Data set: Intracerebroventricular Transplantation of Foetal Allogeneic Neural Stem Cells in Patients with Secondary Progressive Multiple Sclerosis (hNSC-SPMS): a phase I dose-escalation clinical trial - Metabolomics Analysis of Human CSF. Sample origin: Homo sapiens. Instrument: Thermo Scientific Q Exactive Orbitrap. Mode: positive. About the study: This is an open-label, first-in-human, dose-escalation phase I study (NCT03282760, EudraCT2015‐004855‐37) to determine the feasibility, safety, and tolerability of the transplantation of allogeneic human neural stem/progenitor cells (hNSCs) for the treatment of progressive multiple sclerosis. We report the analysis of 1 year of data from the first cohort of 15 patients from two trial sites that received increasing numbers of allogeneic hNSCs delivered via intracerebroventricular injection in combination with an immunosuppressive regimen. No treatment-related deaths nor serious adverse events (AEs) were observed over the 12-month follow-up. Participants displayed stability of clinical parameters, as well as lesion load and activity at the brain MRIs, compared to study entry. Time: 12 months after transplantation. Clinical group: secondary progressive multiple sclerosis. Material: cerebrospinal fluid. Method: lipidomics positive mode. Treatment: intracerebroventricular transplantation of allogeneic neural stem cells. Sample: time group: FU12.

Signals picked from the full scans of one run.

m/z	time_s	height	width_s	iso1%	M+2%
532.8404	17	1.7e5	7	-	-
438.9706	18	3.0e5	12	-	-
176.0658	18	3.0e5	12	-	-
496.9293	18	3.0e5	10	-	-
154.0587	18	2.9e5	10	-	-
487.1092	18	2.8e5	24	-	-
866.7532	18	2.7e5	7	-	-
436.7752	18	2.7e5	7	-	-
434.8035	18	2.6e5	7	-	-
780.7560	18	2.6e5	7	-	-
540.8511	18	2.5e5	10	-	-
704.7437	18	2.3e5	7	-	-
506.8250	18	2.3e5	11	-	-
173.0421	18	2.2e5	9	-	-
624.8511	18	2.1e5	9	-	-
498.9262	18	1.9e5	7	-	-
578.9324	18	1.9e5	9	-	-
187.0577	18	1.8e5	10	-	-
356.9675	18	1.8e5	7	-	-
862.7596	18	1.8e5	7	-	-
588.8277	18	1.7e5	6	-	-
622.8532	18	1.6e5	7	-	-
552.9158	19	3.0e5	11	-	-
400.8895	19	2.9e5	11	-	-
520.9737	19	2.7e5	12	-	-
269.1259	19	2.7e5	7	-	-
666.7529	19	2.7e5	9	-	-
207.0144	19	2.7e5	11	-	-
774.8807	19	2.6e5	7	-	-
886.8033	19	2.5e5	9	-	-
634.9188	19	2.5e5	9	-	-
542.8485	19	2.5e5	10	-	-
482.9132	19	2.5e5	9	-	-
832.8394	19	2.5e5	9	-	-
910.8477	19	2.4e5	9	-	-
606.7968	19	2.2e5	10	-	-
402.8865	19	2.1e5	10	-	-
914.8436	19	2.1e5	7	-	-
748.7566	19	1.9e5	10	-	-
413.0050	19	1.8e5	12	-	-
200.0406	19	1.8e5	9	-	-
165.0135	19	1.7e5	12	-	-
314.9827	19	1.5e5	5	-	-
524.7940	20	3.0e5	11	-	-
508.9348	20	2.8e5	5	-	-
426.9308	20	2.7e5	11	-	-
368.9463	20	2.7e5	11	-	-
982.9809	20	2.5e5	4	-	-
566.8929	20	2.5e5	10	-	-
627.0215	20	2.4e5	5	-	-
386.8292	20	2.4e5	11	-	-
384.8322	20	2.3e5	12	-	-
530.9564	20	2.2e5	5	-	-
588.9614	20	2.1e5	5	-	-
399.1776	20	2.0e5	9	-	-
528.7884	20	1.9e5	11	-	-
495.0080	20	1.9e5	6	-	-
484.8636	20	1.7e5	9	-	-
328.0352	20	1.7e5	5	-	-
577.0105	20	1.6e5	5	-	-
342.9309	20	1.6e5	11	-	-
381.0119	20	1.3e5	5	-	-
820.8904	22	3.0e5	5	-	-
500.9916	22	2.9e5	10	-	-
228.0216	22	2.9e5	6	-	-
530.8982	22	2.7e5	5	-	-
450.9493	22	2.5e5	6	-	-
948.9830	22	2.5e5	6	-	-
395.0275	22	2.4e5	6	-	-
554.9996	22	2.3e5	6	-	-
805.0419	22	2.3e5	6	-	-
452.9860	22	2.1e5	6	-	-
530.8728	22	2.1e5	5	-	-
554.9174	22	2.0e5	5	-	-
555.9663	22	1.9e5	5	-	-
612.9005	22	1.7e5	5	-	-
887.0448	22	1.5e5	6	-	-
300.9464	22	1.5e5	5	-	-
472.9396	23	2.8e5	5	-	-
582.9948	23	2.7e5	7	-	-
578.9606	23	2.7e5	5	-	-
418.9887	23	2.6e5	6	-	-
390.9365	23	2.5e5	5	-	-
286.8598	23	2.2e5	5	-	-
250.1775	23	1.9e5	16	-	-
184.9772	23	1.9e5	5	-	-
204.9674	23	1.4e5	5	-	-
747.0003	23	1.2e5	9	-	-
441.2241	24	1.8e5	9	-	-
341.0336	24	1.8e5	5	-	-
423.2134	24	1.6e5	7	-	-
287.0169	24	1.5e5	6	-	-
415.0518	24	1.1e5	8	-	-
352.9680	24	1.1e5	27	-	-
304.9620	24	1.1e5	8	-	-
412.0934	24	9.4e4	11	-	-
501.0860	25	2.5e5	25	43	-
330.0084	25	1.9e5	24	-	-
286.9962	25	1.3e5	22	-	-
397.1407	25	7.6e4	6	-	-
575.1047	27	2.9e5	24	48	39
649.1234	27	1.5e5	10	-	-
204.9932	27	7.6e4	10	-	-
427.0677	27	6.9e4	14	-	-
330.9563	28	7.3e4	6	-	-
598.9768	28	7.1e4	15	-	-
556.9947	28	5.9e4	8	-	-
844.9844	28	4.6e4	10	-	-
169.0944	28	4.6e4	9	-	-
451.0020	28	4.3e4	18	-	-
297.0064	28	4.0e4	13	-	-
397.2005	29	2.6e5	5	-	-
295.1172	29	2.4e5	5	-	-
135.0802	29	1.8e5	5	-	-
440.2019	29	1.4e5	4	-	-
846.4400	29	1.3e5	4	-	-
363.9546	29	1.3e5	30	-	-
488.2999	29	1.2e5	6	-	-
672.9951	29	9.3e4	13	-	-
821.0227	29	7.3e4	11	-	-
754.9973	29	6.1e4	11	-	-
304.0079	29	5.5e4	28	-	-
413.0901	29	5.1e4	14	-	-
130.0862	29	3.2e4	20	-	-
575.0155	30	2.9e5	16	26	-
426.9868	30	2.0e5	28	-	-
476.2734	30	1.9e5	6	-	-
657.0180	30	1.9e5	16	44	20
217.1045	30	1.4e5	51	-	-
590.9923	30	1.4e5	18	-	-
739.0204	30	1.3e5	14	35	-
516.9735	30	7.4e4	19	-	-
288.0298	30	7.1e4	20	-	-
490.2798	30	6.4e4	6	-	-
180.9782	30	6.4e4	67	-	-
195.0875	30	5.0e4	43	-	-
762.9823	30	4.9e4	11	-	-
273.1671	30	4.6e4	45	-	-
228.9833	30	4.3e4	9	-	-
261.1305	30	4.1e4	27	-	-
272.0171	30	3.7e4	15	-	-
508.9899	32	2.4e5	23	-	-
222.0050	32	8.7e4	48	-	-
535.0011	32	6.5e4	17	-	-
147.1127	32	6.0e4	20	-	-
360.9580	32	5.2e4	30	-	-
168.1014	32	4.9e4	15	-	-
617.0042	32	4.8e4	14	-	-
507.0940	32	4.0e4	17	-	-
353.0695	33	1.4e5	6	-	-
452.9977	33	8.4e4	22	-	-
442.2275	33	2.8e4	9	-	-
206.0273	34	1.3e5	45	-	-
445.9574	34	4.0e4	17	-	-
183.0114	34	3.9e4	42	-	-
154.0836	34	3.9e4	38	-	-
201.0629	34	2.8e4	13	-	-
281.9517	36	8.2e4	45	-	-
370.9952	36	5.2e4	25	-	-
505.1982	36	3.6e4	12	-	-
184.1332	36	2.9e4	9	-	-
355.0278	37	1.4e5	8	-	-
241.0358	37	7.4e4	65	-	-
457.1981	37	3.3e4	9	-	-
154.1205	37	2.5e4	11	-	-
429.0466	38	2.8e5	6	31	25
391.0908	38	6.2e4	6	-	-
435.0550	38	4.7e4	5	-	-
198.9889	38	3.7e4	37	-	-
140.0681	38	3.0e4	10	-	-
299.1571	38	2.4e4	8	-	-
290.9895	38	2.3e4	5	-	-
326.0643	39	7.4e4	6	-	-
345.0588	39	7.2e4	6	-	-
367.0409	39	6.8e4	6	-	-
367.0283	39	6.2e4	6	-	-
361.0237	39	4.9e4	6	-	-
183.0978	39	4.0e4	38	-	-
597.2000	39	3.8e4	13	-	-
417.1240	39	3.6e4	6	-	-
225.0716	39	2.7e4	12	-	-
309.2056	41	1.6e5	5	-	-
345.0463	41	1.5e5	8	29	29
279.0298	41	1.3e5	8	-	-
339.0422	41	9.6e4	6	-	-
287.0344	41	5.5e4	8	-	-
301.0115	41	5.0e4	8	-	-
331.1879	41	4.8e4	8	-	-
385.1190	41	4.8e4	5	-	-
280.9540	41	4.4e4	41	-	-
487.2793	41	4.3e4	6	-	-
288.9918	42	1.5e5	33	17	-
186.1487	42	3.1e4	12	-	-
367.2450	42	2.8e4	9	-	-
384.9763	42	2.8e4	6	-	-
203.0932	42	2.6e4	6	-	-
362.9566	43	7.2e4	37	-	-
183.1129	43	2.7e4	31	-	-
375.0297	44	1.0e5	5	-	-
289.0758	44	6.8e4	10	-	-
329.1262	46	3.0e5	9	16	-
359.0561	46	2.8e5	6	25	-
338.1083	46	2.8e5	6	22	12
282.0500	46	2.8e5	6	-	-
271.0479	46	2.7e5	6	-	-
333.1183	46	2.6e5	6	-	-
331.1054	46	2.4e5	9	-	-
228.0210	46	1.9e5	8	-	-
249.0571	46	1.7e5	6	-	-
265.0890	46	1.6e5	6	-	-
397.0828	46	1.6e5	6	-	-
334.1156	46	1.6e5	8	-	-
266.0866	46	1.4e5	9	-	-
359.1186	46	1.4e5	8	-	-
229.0188	46	1.4e5	6	-	-
251.0367	46	1.4e5	6	-	-
286.0990	46	1.3e5	8	-	-
137.7192	46	1.2e5	6	-	-
230.0004	46	1.1e5	6	-	-
287.0966	46	1.1e5	9	-	-
252.0346	46	1.1e5	6	-	-
209.0112	46	1.0e5	6	-	-
288.0781	46	9.0e4	6	-	-
343.0884	46	8.5e4	8	-	-
357.1390	46	8.1e4	6	-	-
230.9981	46	7.4e4	9	-	-
302.0569	46	7.3e4	6	-	-
230.9806	46	7.2e4	8	-	-
308.1163	46	7.2e4	6	-	-
419.0650	46	6.6e4	5	-	-
253.0159	46	6.5e4	5	-	-
253.9964	46	6.4e4	8	-	-
270.0677	46	6.2e4	10	-	-
268.0889	46	6.2e4	9	-	-
210.9905	46	6.1e4	8	-	-
284.0294	46	6.1e4	6	-	-
360.1504	46	6.0e4	6	-	-
208.0315	46	5.7e4	11	-	-
271.0652	46	5.5e4	5	-	-
192.9797	46	4.7e4	5	-	-
209.0286	46	4.3e4	5	-	-
179.8771	46	4.3e4	5	-	-
291.1945	46	3.7e4	8	-	-
155.1178	46	3.4e4	37	-	-
371.3156	46	3.2e4	35	-	-
172.0967	46	2.3e4	26	-	-
135.0802	47	2.3e5	8	-	-
546.3043	47	5.3e4	10	-	-
518.3110	47	4.4e4	6	-	-
448.1169	47	3.6e4	40	-	-
642.2092	47	3.5e4	36	-	-
553.0211	47	2.6e4	15	-	-
488.2999	48	2.1e5	9	33	-
504.2954	48	1.7e5	9	-	-
529.2907	48	1.6e5	9	31	-
516.3318	48	1.5e5	8	35	-
490.2797	48	1.5e5	9	35	-
167.0484	48	1.2e5	62	-	-
206.0773	48	9.8e4	54	-	-
488.2627	48	6.0e4	6	-	-
133.0649	48	5.7e4	6	-	-
515.2745	48	5.4e4	9	-	-
184.0454	48	5.3e4	61	-	-
513.0062	48	4.1e4	32	-	-
516.2947	48	4.0e4	6	-	-
472.9801	48	3.6e4	11	-	-
203.0763	48	3.6e4	31	-	-
483.2486	48	3.4e4	5	-	-
188.1756	48	3.4e4	33	-	-
160.1331	48	3.0e4	36	-	-
483.1543	48	2.8e4	23	-	-
222.0550	49	8.5e4	64	-	-
431.0039	49	5.3e4	33	-	-
543.3069	49	4.6e4	8	-	-
521.1355	49	3.9e4	38	-	-
569.1921	49	3.1e4	38	-	-
241.0857	51	2.2e5	99	-	-
404.9931	51	5.4e4	36	-	-
169.1335	51	3.1e4	36	-	-
521.1833	51	2.8e4	19	-	-
142.0348	52	1.4e5	72	-	-
199.0389	52	4.5e4	60	-	-
486.9952	52	4.2e4	35	-	-
508.1886	52	3.6e4	36	-	-
241.0493	52	2.7e4	21	-	-
190.1437	52	2.1e4	19	-	-
183.0614	53	1.0e5	76	-	-
389.0152	53	7.6e4	36	-	-
349.0004	53	6.9e4	29	-	-
249.1848	53	3.8e4	8	-	-
160.0454	53	3.2e4	33	-	-
168.1131	53	2.8e4	22	-	-
226.1091	55	7.9e4	63	-	-
353.0696	55	6.1e4	9	-	-
311.1260	56	6.6e4	7	-	-
582.2064	56	4.1e4	59	51	-
431.3153	56	3.9e4	5	-	-
179.0762	56	3.4e4	35	-	-
244.1029	57	1.1e5	81	-	-
325.2011	57	4.8e4	10	-	-
243.1189	57	4.1e4	36	-	-
379.1305	57	2.8e4	16	-	-
486.0949	59	8.6e4	7	-	-
204.0900	59	3.5e4	36	-	-
397.1414	60	2.4e4	9	-	-
381.1667	60	1.9e4	14	-	-
200.1645	60	1.7e4	9	-	-
301.2847	61	3.9e4	5	-	-
181.0145	61	2.9e4	21	-	-
218.0325	61	2.2e4	18	-	-
200.1282	61	2.1e4	14	-	-
227.1057	62	9.8e4	77	-	-
429.0470	62	8.8e4	7	-	-
202.1287	62	5.5e4	62	-	-
221.0869	62	3.8e4	36	-	-
471.0182	62	3.7e4	37	-	-
157.0971	62	3.0e4	37	-	-
186.0856	62	2.8e4	19	-	-
203.0876	62	2.1e4	17	-	-
489.2244	62	2.1e4	14	-	-
364.0164	62	1.8e4	10	-	-
166.0514	64	1.0e5	72	-	-
158.0124	64	8.1e4	61	-	-
487.2801	64	4.0e4	14	-	-
199.0753	64	3.7e4	33	-	-
348.0389	64	2.9e4	21	-	-
363.1562	64	2.7e4	17	-	-
210.1200	64	2.1e4	10	-	-
130.1591	64	2.0e4	16	-	-
424.2171	64	1.8e4	9	-	-
487.0917	65	1.5e5	8	32	21
297.2034	65	9.1e4	4	-	-
503.0654	65	6.4e4	7	-	-
385.1194	65	6.3e4	8	-	-
465.1097	65	5.2e4	5	-	-
301.1406	65	4.1e4	43	-	-
431.0858	65	3.9e4	10	-	-
331.1879	65	3.7e4	9	-	-
158.0488	65	3.6e4	22	-	-
202.0560	65	3.2e4	21	-	-
200.0229	65	3.1e4	28	-	-
390.0169	65	2.8e4	18	-	-
350.0016	65	2.6e4	18	-	-
173.0784	65	2.4e4	17	-	-
284.2948	65	2.3e4	16	-	-
187.0828	65	2.0e4	13	-	-
167.1179	65	1.9e4	14	-	-
240.9757	65	1.8e4	5	-	-
175.9853	65	1.6e4	9	-	-
309.2058	66	2.2e5	8	22	-
274.2739	66	3.3e4	19	-	-
327.0946	66	3.2e4	24	-	-
489.1459	66	2.8e4	10	-	-
221.1173	66	2.8e4	8	-	-
286.0784	66	2.7e4	17	-	-
347.1209	66	2.0e4	13	-	-
303.0772	68	3.1e4	18	-	-
218.1065	68	3.0e4	33	-	-
182.0662	68	2.6e4	16	-	-
359.0559	70	1.4e5	14	-	-
419.0647	70	9.8e4	10	-	-
137.7188	70	9.2e4	9	-	-
154.0974	70	4.8e4	67	-	-
230.9981	71	2.5e5	6	-	-
268.0889	71	2.1e5	7	-	-
253.9962	71	1.7e5	6	-	-
354.2844	71	1.2e5	47	-	-
272.0474	71	9.6e4	6	-	-
171.1490	71	8.4e4	29	-	-
327.2527	71	7.8e4	28	-	-
327.1467	71	6.8e4	9	-	-
342.0712	71	6.7e4	41	-	-
128.1070	71	6.5e4	84	-	-
333.0848	71	6.1e4	13	-	-
156.1019	71	4.3e4	62	-	-
197.1284	71	4.1e4	56	-	-
166.0543	71	4.1e4	56	-	-
268.9779	73	2.9e5	6	-	-
284.0290	73	2.8e5	5	-	-
252.0348	73	2.8e5	7	-	-
266.0867	73	2.8e5	7	-	-
287.0966	73	2.7e5	7	-	-
208.0310	73	2.7e5	5	-	-
288.0782	73	2.6e5	7	-	-
415.0876	73	2.5e5	6	-	-
267.0342	73	2.3e5	6	-	-
266.9976	73	2.3e5	6	-	-
284.0471	73	2.3e5	6	-	-
230.9806	73	2.2e5	7	-	-
153.0033	73	2.2e5	4	-	-
303.0549	73	1.9e5	5	-	-
193.0501	73	1.9e5	4	-	-
253.0159	73	1.7e5	6	-	-
270.0676	73	1.7e5	7	-	-
192.9795	73	1.6e5	7	-	-
177.1255	73	1.6e5	6	-	-
289.0758	73	1.6e5	7	-	-
193.0886	73	1.4e5	4	-	-
271.0651	73	1.3e5	7	-	-
308.0253	73	1.3e5	7	-	-
